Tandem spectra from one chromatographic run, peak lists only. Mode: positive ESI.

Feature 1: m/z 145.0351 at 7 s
Mz 84.960 | rel 100
Mz 122.019 | rel 43
Mz 102.970 | rel 26
Mz 120.981 | rel 12
Mz 121.966 | rel 8
Mz 99.044 | rel 5
Mz 56.965 | rel 4
Mz 97.008 | rel 3
Mz 98.096 | rel 2
Mz 85.963 | rel 2

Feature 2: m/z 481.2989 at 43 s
Mz 251.137 | rel 100
Mz 253.152 | rel 39
Mz 138.053 | rel 14
Mz 154.084 | rel 13
Mz 252.140 | rel 9
Mz 70.065 | rel 5
Mz 120.081 | rel 5
Mz 110.071 | rel 4
Mz 86.097 | rel 3
Mz 116.071 | rel 3
Mz 229.155 | rel 3
Mz 254.155 | rel 2

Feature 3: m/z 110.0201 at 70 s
Mz 87.004 | rel 100
Mz 79.018 | rel 15
Mz 96.009 | rel 12
Mz 88.023 | rel 11
Mz 56.965 | rel 10
Mz 77.999 | rel 5
Mz 88.004 | rel 4
Mz 86.006 | rel 3
Mz 97.010 | rel 3
Mz 72.937 | rel 3

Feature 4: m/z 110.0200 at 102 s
Mz 87.004 | rel 100
Mz 79.018 | rel 17
Mz 88.023 | rel 15
Mz 96.009 | rel 14
Mz 56.965 | rel 11
Mz 77.999 | rel 5
Mz 88.004 | rel 3
Mz 72.937 | rel 3
Mz 97.009 | rel 3
Mz 86.007 | rel 3
Mz 70.013 | rel 2

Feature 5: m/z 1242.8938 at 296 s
Mz 355.263 | rel 100
Mz 373.274 | rel 62
Mz 426.322 | rel 27
Mz 356.267 | rel 10
Mz 337.252 | rel 6
Mz 374.277 | rel 6
Mz 391.284 | rel 4
Mz 319.242 | rel 4
Mz 245.154 | rel 3
Mz 427.325 | rel 3
Mz 213.164 | rel 3
Mz 159.117 | rel 2

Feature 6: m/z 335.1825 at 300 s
Mz 335.183 | rel 100
Mz 90.977 | rel 2
Mz 268.114 | rel 1
Mz 191.029 | rel 1

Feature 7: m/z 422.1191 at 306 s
Mz 381.059 | rel 100
Mz 422.122 | rel 37
Mz 319.093 | rel 33
Mz 382.062 | rel 7
Mz 320.097 | rel 5
Mz 261.106 | rel 4
Mz 99.921 | rel 4
Mz 131.916 | rel 4
Mz 231.130 | rel 4
Mz 82.870 | rel 3
Mz 90.977 | rel 3

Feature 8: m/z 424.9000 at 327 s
Mz 90.977 | rel 100
Mz 220.935 | rel 59
Mz 288.922 | rel 35
Mz 376.337 | rel 2

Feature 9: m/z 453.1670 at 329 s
Mz 453.167 | rel 100
Mz 140.068 | rel 23
Mz 90.977 | rel 2
Mz 242.243 | rel 1
Mz 161.151 | rel 1

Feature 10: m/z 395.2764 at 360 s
Mz 395.276 | rel 100
Mz 197.202 | rel 33
Mz 85.029 | rel 29
Mz 129.988 | rel 21
Mz 377.358 | rel 9
Mz 62.982 | rel 9
Mz 90.977 | rel 9
Mz 260.929 | rel 8
Mz 192.940 | rel 6
Mz 347.297 | rel 5
Mz 331.755 | rel 5

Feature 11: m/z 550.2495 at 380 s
Mz 421.209 | rel 100
Mz 482.263 | rel 75
Mz 167.979 | rel 66
Mz 90.977 | rel 30
Mz 124.938 | rel 15
Mz 64.978 | rel 14
Mz 158.964 | rel 10
Mz 128.838 | rel 8
Mz 123.937 | rel 7
Mz 61.968 | rel 6

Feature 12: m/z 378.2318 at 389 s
Mz 337.205 | rel 100
Mz 355.216 | rel 46
Mz 319.194 | rel 29
Mz 243.090 | rel 21
Mz 338.209 | rel 13
Mz 261.102 | rel 10
Mz 90.977 | rel 5
Mz 80.948 | rel 3
Mz 282.814 | rel 3
Mz 262.899 | rel 2
Mz 120.895 | rel 2

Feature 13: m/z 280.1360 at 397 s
Mz 206.064 | rel 100
Mz 248.111 | rel 69
Mz 149.023 | rel 64
Mz 280.136 | rel 46
Mz 164.017 | rel 11
Mz 150.027 | rel 10
Mz 173.084 | rel 8
Mz 90.977 | rel 7
Mz 180.048 | rel 7
Mz 207.067 | rel 7
Mz 82.945 | rel 7
Mz 205.055 | rel 5
Mz 57.071 | rel 5
Mz 249.116 | rel 4

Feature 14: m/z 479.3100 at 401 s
Mz 479.316 | rel 100
Mz 191.104 | rel 38
Mz 140.068 | rel 8
Mz 299.964 | rel 7
Mz 54.995 | rel 6

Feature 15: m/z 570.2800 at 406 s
Mz 465.236 | rel 100
Mz 483.246 | rel 46
Mz 124.938 | rel 20
Mz 90.977 | rel 20
Mz 220.935 | rel 19
Mz 466.240 | rel 10
Mz 288.922 | rel 10
Mz 452.845 | rel 6
Mz 325.148 | rel 5
Mz 89.060 | rel 5
Mz 349.747 | rel 5
Mz 51.001 | rel 4

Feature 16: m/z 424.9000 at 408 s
Mz 90.977 | rel 100
Mz 220.935 | rel 70
Mz 288.922 | rel 34
Mz 158.964 | rel 2

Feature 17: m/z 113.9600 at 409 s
Mz 71.029 | rel 100
Mz 80.035 | rel 24
Mz 72.937 | rel 22
Mz 91.001 | rel 17
Mz 90.001 | rel 16
Mz 99.006 | rel 14
Mz 100.006 | rel 7
Mz 90.948 | rel 7
Mz 68.050 | rel 6
Mz 96.081 | rel 5
Mz 70.065 | rel 5
Mz 86.071 | rel 5
Mz 100.024 | rel 3
Mz 96.045 | rel 2

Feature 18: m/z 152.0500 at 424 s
Mz 88.004 | rel 100
Mz 97.010 | rel 73
Mz 152.047 | rel 45
Mz 115.964 | rel 27
Mz 100.014 | rel 24
Mz 111.020 | rel 23
Mz 89.002 | rel 19
Mz 133.975 | rel 14
Mz 59.073 | rel 13
Mz 138.980 | rel 13
Mz 87.004 | rel 9
Mz 98.007 | rel 9
Mz 58.066 | rel 9
Mz 78.999 | rel 7

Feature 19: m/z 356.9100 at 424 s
Mz 90.977 | rel 100
Mz 220.935 | rel 57
Mz 288.921 | rel 21

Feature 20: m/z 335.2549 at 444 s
Mz 335.256 | rel 100
Mz 90.977 | rel 46
Mz 158.964 | rel 21
Mz 226.952 | rel 10
Mz 182.948 | rel 5
Mz 251.919 | rel 5
Mz 55.897 | rel 4
Mz 89.947 | rel 4
Mz 67.101 | rel 4

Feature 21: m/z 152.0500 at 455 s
Mz 88.004 | rel 100
Mz 97.010 | rel 66
Mz 152.047 | rel 58
Mz 115.964 | rel 26
Mz 100.014 | rel 22
Mz 111.020 | rel 21
Mz 89.002 | rel 16
Mz 59.073 | rel 15
Mz 133.975 | rel 13
Mz 98.007 | rel 12
Mz 138.980 | rel 12
Mz 58.066 | rel 9
Mz 78.999 | rel 9
Mz 112.018 | rel 6

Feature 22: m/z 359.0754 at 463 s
Mz 359.077 | rel 100
Mz 344.052 | rel 41
Mz 184.889 | rel 14
Mz 96.055 | rel 8
Mz 70.074 | rel 6

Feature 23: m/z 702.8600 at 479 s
Mz 226.952 | rel 100
Mz 158.965 | rel 64
Mz 90.977 | rel 47
Mz 362.925 | rel 10
Mz 184.854 | rel 6
Mz 148.019 | rel 5

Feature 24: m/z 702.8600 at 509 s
Mz 226.952 | rel 100
Mz 158.964 | rel 54
Mz 90.977 | rel 37
Mz 362.927 | rel 8
Mz 399.901 | rel 6
Mz 451.866 | rel 5
Mz 121.860 | rel 5
Mz 81.103 | rel 4

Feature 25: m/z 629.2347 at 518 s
Mz 331.103 | rel 100
Mz 343.105 | rel 35
Mz 91.057 | rel 24
Mz 285.008 | rel 9
Mz 299.061 | rel 9
Mz 356.071 | rel 9
Mz 355.073 | rel 7
Mz 243.721 | rel 7
Mz 557.308 | rel 6
Mz 225.043 | rel 6
Mz 175.963 | rel 6
Mz 471.994 | rel 6
Mz 73.047 | rel 6
Mz 160.887 | rel 5

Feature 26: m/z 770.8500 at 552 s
Mz 226.952 | rel 100
Mz 158.964 | rel 53
Mz 90.977 | rel 36
Mz 362.926 | rel 17
Mz 601.331 | rel 5
Mz 643.288 | rel 5
Mz 118.896 | rel 4

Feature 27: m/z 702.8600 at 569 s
Mz 226.952 | rel 100
Mz 158.964 | rel 49
Mz 90.977 | rel 41
Mz 362.926 | rel 16
Mz 590.214 | rel 4
Mz 622.400 | rel 4
Mz 347.365 | rel 3
Mz 281.689 | rel 3
Mz 298.725 | rel 3

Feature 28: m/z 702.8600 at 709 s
Mz 226.952 | rel 100
Mz 158.964 | rel 57
Mz 90.977 | rel 47
Mz 362.927 | rel 12
Mz 294.938 | rel 4
Mz 430.915 | rel 3

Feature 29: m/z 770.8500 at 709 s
Mz 226.952 | rel 100
Mz 158.964 | rel 55
Mz 90.977 | rel 46
Mz 362.926 | rel 17
Mz 430.914 | rel 6
Mz 294.938 | rel 4

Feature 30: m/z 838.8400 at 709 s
Mz 226.952 | rel 100
Mz 158.964 | rel 55
Mz 90.977 | rel 43
Mz 362.926 | rel 17
Mz 430.914 | rel 9
Mz 294.939 | rel 4
Mz 227.955 | rel 3

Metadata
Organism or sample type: Homo sapiens
MS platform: Q Exactive
Preparation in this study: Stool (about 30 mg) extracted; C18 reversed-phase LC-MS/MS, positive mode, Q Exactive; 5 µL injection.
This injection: clinical group: inflammatory bowel disease; material: feces; method: C18 reversed-phase, positive mode, Q Exactive
Title: SEED - Hyperbaric
Keywords: stool
